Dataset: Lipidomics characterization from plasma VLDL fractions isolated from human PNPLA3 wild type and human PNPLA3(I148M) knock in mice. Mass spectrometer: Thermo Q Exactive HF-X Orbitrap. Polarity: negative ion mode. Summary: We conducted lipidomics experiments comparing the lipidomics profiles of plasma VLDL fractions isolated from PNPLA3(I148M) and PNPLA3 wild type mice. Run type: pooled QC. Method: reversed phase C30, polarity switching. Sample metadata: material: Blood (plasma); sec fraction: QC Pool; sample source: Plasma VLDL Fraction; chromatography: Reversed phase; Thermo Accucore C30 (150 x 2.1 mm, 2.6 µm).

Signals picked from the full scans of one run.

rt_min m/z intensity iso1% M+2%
17.74 537.433 2.2e4 - -
17.75 315.076 3.4e4 - -
17.75 249.047 3.4e4 - -
17.75 639.574 2.7e4 - -
17.75 227.005 2.7e4 - -
17.75 285.065 2.3e4 - -
17.75 349.875 2.3e4 - -
17.75 612.566 2.2e4 - -
17.75 541.466 2.7e4 - -
17.75 744.535 2.1e4 - -
17.75 629.601 2.1e4 - -
17.76 633.497 3.2e4 - -
17.76 713.650 2.3e4 - -
17.76 289.024 2.3e4 - -
17.76 588.475 2.1e4 - -
17.77 325.956 5.7e4 - -
17.77 593.453 2.6e4 - -
17.77 589.469 2.6e4 - -
17.77 691.520 2.3e4 - -
17.77 808.478 2.3e4 - -
17.77 321.944 2.2e4 - -
17.78 557.461 2.9e4 - -
17.78 616.557 2.2e4 - -
17.79 544.851 2.4e4 - -
17.79 690.571 2.2e4 - -
17.79 584.514 3.1e4 - -
17.79 661.529 2.5e4 - -
17.79 585.511 2.1e4 - -
17.79 280.946 2.1e4 - -
17.80 598.550 3.7e4 - -
17.81 562.451 2.9e4 - -
17.81 600.854 2.5e4 - -
17.81 501.416 2.2e4 - -
17.82 214.558 2.9e4 - -
17.82 240.871 2.5e4 - -
17.83 641.573 2.2e4 - -
17.83 202.939 2.1e4 - -
17.83 615.557 3.4e4 - -
17.83 510.890 2.6e4 - -
17.83 813.598 2.1e4 - -
